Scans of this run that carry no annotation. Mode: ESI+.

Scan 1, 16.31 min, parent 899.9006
peak_mz;Int. (%)
146.982;3
447.430;83
448.431;5
453.479;15
475.461;100
526.383;3

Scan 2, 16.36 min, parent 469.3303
peak_mz;Int. (%)
58.065;5
70.061;1
124.970;4
133.086;2
140.063;8
184.073;4
186.220;14
213.089;4
230.205;6
246.114;1
269.208;1
282.273;5
297.703;1
298.001;3
299.253;2
300.275;3
327.061;1
329.177;3
355.224;1
400.400;1
401.139;1
420.380;3
425.448;5
437.428;2
451.421;1
451.451;1
469.330;100

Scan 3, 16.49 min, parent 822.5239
peak_mz;Int. (%)
57.071;4
71.087;5
72.083;3
81.066;3
86.099;7
86.107;4
89.059;4
144.077;9
146.982;29
186.220;4
352.697;5
397.417;83
398.420;39
425.446;72
426.451;32
453.479;4
476.311;10
490.830;5
547.026;4
549.484;9
571.470;15
621.160;3
695.464;31
696.332;3
696.464;11
754.537;100
755.543;23

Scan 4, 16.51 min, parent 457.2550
peak_mz;Int. (%)
74.095;4
81.018;84
94.024;19
95.034;5
97.045;8
115.057;4
116.964;7
129.071;4
136.074;9
151.095;9
164.104;4
165.115;6
178.123;4
179.131;4
184.075;4
221.175;100
229.233;4
236.164;25
236.768;4
238.070;6
244.079;9
260.070;4
269.145;4
285.138;21
300.289;6
320.872;5
326.282;4
398.419;7
406.958;4
425.230;5
457.250;21

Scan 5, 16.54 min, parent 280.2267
peak_mz;Int. (%)
136.060;16
144.043;9
149.023;4
150.023;27
186.912;11
210.125;7
215.938;7
248.886;2
280.224;100

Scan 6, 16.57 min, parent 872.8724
peak_mz;Int. (%)
71.084;8
73.066;7
188.099;11
239.130;5
293.173;6
402.379;3
419.399;75
420.402;43
421.408;5
425.441;8
426.453;12
447.431;82
448.433;100
449.517;4
453.480;4
475.461;68
476.464;84
477.041;5
477.462;4
478.330;3
489.233;7
560.499;3
638.341;6
679.684;3
696.454;3
728.529;3
756.544;6
851.500;4

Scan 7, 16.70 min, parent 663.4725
peak_mz;Int. (%)
57.069;11
132.093;4
197.155;3
327.073;3
383.142;4
439.205;10
495.267;30
496.274;5
497.384;5
549.474;2
551.331;51
552.331;8
607.391;47
663.481;100

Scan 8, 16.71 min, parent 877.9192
peak_mz;Int. (%)
186.221;4
425.449;91
426.450;11
453.480;100
454.485;6
854.960;4

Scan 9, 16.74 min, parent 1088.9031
peak_mz;Int. (%)
425.448;100
426.452;65
427.456;7
663.480;18
664.485;17
665.490;3

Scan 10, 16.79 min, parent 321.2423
peak_mz;Int. (%)
108.075;1
242.940;1
256.112;2
257.099;1
271.150;1
288.874;2
288.955;1
289.140;2
289.205;21
289.695;1
303.234;7
303.269;2
321.241;100

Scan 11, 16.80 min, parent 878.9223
peak_mz;Int. (%)
71.085;4
109.099;3
184.072;7
187.230;3
214.255;9
338.044;4
425.449;100
426.451;80
427.452;5
453.480;63
454.482;88
454.543;5
455.491;5
476.298;3
707.342;5
859.547;3

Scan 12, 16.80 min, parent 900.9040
peak_mz;Int. (%)
447.429;72
448.432;59
449.434;6
464.316;6
475.461;100
476.466;95
477.470;12
664.378;5
684.659;8
687.445;6

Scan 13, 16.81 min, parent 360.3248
peak_mz;Int. (%)
86.061;15
91.056;13
91.079;1
99.077;15
119.049;8
162.133;6
227.204;4
230.913;5
240.267;7
258.186;25
258.271;1
268.302;6
279.902;1
280.068;7
293.081;7
295.920;2
323.924;10
360.328;100

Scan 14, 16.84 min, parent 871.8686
peak_mz;Int. (%)
419.399;9
420.399;3
425.447;4
447.430;100
448.430;10
475.460;10

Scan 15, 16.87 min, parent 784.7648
peak_mz;Int. (%)
184.074;3
360.323;13
447.430;100
448.432;13

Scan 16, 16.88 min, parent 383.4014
peak_mz;Int. (%)
57.071;100
67.053;70
81.068;25
99.084;34
119.083;65
129.129;33
131.016;78
131.049;35
147.121;20
155.053;17
158.962;40
161.133;47
177.165;30
186.224;46
189.125;83
191.142;97
202.136;19
247.241;32
262.854;22
280.942;50
288.006;54
293.182;23
300.884;38
304.906;26
306.161;22
309.181;23
319.160;33
323.150;51
327.086;14
334.048;16
335.050;51
337.207;29
351.164;25
351.702;41
366.248;21
366.694;19

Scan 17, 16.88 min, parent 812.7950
peak_mz;Int. (%)
360.321;5
475.461;27
476.463;3
763.884;1
766.671;2
780.348;1
790.653;5
792.607;4
812.797;100

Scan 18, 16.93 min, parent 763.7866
peak_mz;Int. (%)
71.085;6
86.095;5
171.116;3
185.116;4
425.447;78
426.450;100
427.451;11
478.335;4
623.505;57

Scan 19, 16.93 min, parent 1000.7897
peak_mz;Int. (%)
338.345;3
370.204;5
495.266;11
551.327;36
552.331;5
607.391;78
608.395;10
663.457;100
664.458;17

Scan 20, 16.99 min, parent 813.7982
peak_mz;Int. (%)
360.326;8
361.328;11
475.460;81
476.464;100
477.465;5
696.461;3
755.536;4

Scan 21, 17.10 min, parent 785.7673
peak_mz;Int. (%)
184.073;4
360.324;17
361.325;15
406.234;8
432.333;6
447.428;82
448.434;95
449.362;100
449.426;4
476.312;3
478.338;3
560.257;4
587.252;4
595.470;4
613.478;4
645.489;8
728.516;5
743.457;7
752.519;4
754.539;5

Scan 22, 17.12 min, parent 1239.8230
peak_mz;Int. (%)
86.096;4
146.983;9
184.074;5
571.473;9
572.474;5
695.463;11
696.469;12
754.538;61
754.615;3
755.540;100
756.543;9

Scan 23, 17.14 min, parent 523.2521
peak_mz;Int. (%)
71.083;3
87.041;1
99.063;2
125.095;5
130.157;5
133.088;10
151.144;7
159.115;3
159.129;2
184.069;21
201.136;2
211.201;4
224.061;1
238.181;4
270.309;3
305.034;4
336.817;2
359.177;4
376.292;1
382.159;9
392.310;1
409.280;2
422.831;8
428.378;2
431.409;1
433.249;2
441.420;1
443.337;2
443.822;1
447.344;4
460.143;6
477.287;1
485.315;3
491.494;7
492.274;1
523.251;100

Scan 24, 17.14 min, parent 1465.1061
peak_mz;Int. (%)
104.107;4
124.998;3
184.075;77
185.078;10
658.377;3
732.555;49
733.555;34
1465.107;100

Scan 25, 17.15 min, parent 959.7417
peak_mz;Int. (%)
460.786;2
507.273;35
508.271;7
533.262;1
661.879;1
779.942;2
791.355;4
937.713;5
950.664;1
959.744;100

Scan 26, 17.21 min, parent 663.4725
peak_mz;Int. (%)
57.067;3
59.048;3
83.048;5
322.890;3
383.131;3
439.204;16
495.268;48
496.272;9
497.382;9
551.329;80
552.333;18
607.393;60
608.394;8
663.479;100

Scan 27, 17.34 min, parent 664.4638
peak_mz;Int. (%)
184.077;1
235.094;2
342.337;1
364.336;1
389.236;1
481.356;2
608.387;4
633.025;3
637.290;2
647.101;1
653.535;1
655.499;1
664.465;100

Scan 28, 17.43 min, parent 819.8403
peak_mz;Int. (%)
87.046;3
89.058;6
133.084;4
158.189;5
177.113;4
184.074;4
186.222;11
268.297;4
341.354;100
342.357;5
479.494;98
480.496;13
781.245;5

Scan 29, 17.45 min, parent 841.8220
peak_mz;Int. (%)
363.336;31
501.477;100
502.478;13

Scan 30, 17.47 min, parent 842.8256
peak_mz;Int. (%)
341.356;5
363.337;34
364.339;25
365.340;3
501.477;66
502.482;100
728.517;3

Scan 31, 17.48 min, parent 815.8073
peak_mz;Int. (%)
358.786;2
363.337;7
400.338;1
475.460;8
475.707;1
479.498;1
480.724;1
703.227;1
728.517;1
795.575;1
797.015;1
815.806;100

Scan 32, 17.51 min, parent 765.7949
peak_mz;Int. (%)
85.067;4
95.083;3
131.088;4
146.980;10
211.106;3
313.279;4
341.355;100
342.354;19
343.356;5
425.308;11
425.400;4
425.448;81
426.308;4
426.453;10
460.258;3
477.319;4
478.327;4
495.367;3
571.473;3
614.864;3
624.509;18
750.512;4

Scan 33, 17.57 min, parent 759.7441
peak_mz;Int. (%)
184.074;14
363.335;80
364.340;11
419.398;100
420.401;6
476.313;4
478.333;3

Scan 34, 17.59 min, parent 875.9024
peak_mz;Int. (%)
186.222;7
268.303;4
397.417;89
398.422;10
479.495;100
480.498;10

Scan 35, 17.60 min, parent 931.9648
peak_mz;Int. (%)
57.069;5
268.301;5
453.480;92
454.479;11
479.495;100
480.499;10
728.519;3

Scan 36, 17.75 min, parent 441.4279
peak_mz;Int. (%)
186.222;1
300.998;1
331.994;1
377.143;1
393.024;2
397.285;1
397.417;10
397.910;1
398.263;1
409.318;2
411.758;2
424.014;1
425.279;2
426.258;3
441.429;100

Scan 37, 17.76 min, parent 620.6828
peak_mz;Int. (%)
79.056;1
86.095;1
102.126;1
125.096;2
133.088;1
181.021;2
184.077;1
193.120;1
267.279;4
286.244;3
368.207;1
377.135;1
398.415;1
419.390;1
450.293;2
450.722;1
455.342;1
469.354;3
469.379;2
476.312;1
479.338;1
479.488;1
506.325;1
589.372;1
603.499;1
610.499;1
620.682;100

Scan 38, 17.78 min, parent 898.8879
peak_mz;Int. (%)
107.084;4
125.058;4
137.001;6
163.072;5
225.112;3
341.188;5
398.415;3
402.170;3
413.391;3
419.397;39
420.400;39
421.405;7
443.259;4
445.419;8
446.415;5
447.427;6
453.478;12
476.462;4
479.339;5
501.477;75
502.480;100
503.300;3
503.477;6
592.350;5
618.050;4
670.919;5
672.107;3
696.465;3
728.536;3
728.552;3
729.422;3
754.535;5
778.526;3
795.504;3
830.565;4
866.967;3

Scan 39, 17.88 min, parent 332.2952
peak_mz;Int. (%)
55.055;29
89.060;27
149.130;32
149.155;3
196.123;27
240.273;77
257.004;10
264.926;14
269.881;24
272.921;4
274.928;12
282.935;58
283.011;2
301.004;10
332.294;100

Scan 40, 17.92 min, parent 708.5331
peak_mz;Int. (%)
57.071;4
93.072;3
151.073;5
184.074;100
185.077;23
186.079;14
223.133;5
423.237;4
495.264;5
551.330;8
607.391;15
663.456;15
664.458;8

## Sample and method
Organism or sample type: Mus musculus
MS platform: 6545 Q-TOF LC/MS
Study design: Bronchoalveolar lavage fluid from mice with or without induced acute respiratory distress syndrome (ARDS) was profiled by untargeted LC-MS/MS. ARDS mice received sham, LPS, or engineered extracellular vesicles (IL4 or IL10) treatments, compared with healthy controls.
Sample: extract: chloroform-methanol-water (1:3:1); health: ARDS; material: bronchoalveolar lavage fluid; latitude and longitude as deposited: 40.00 N, 83.02 W; treatment: ARDS, engineered EVs (IL4)
Data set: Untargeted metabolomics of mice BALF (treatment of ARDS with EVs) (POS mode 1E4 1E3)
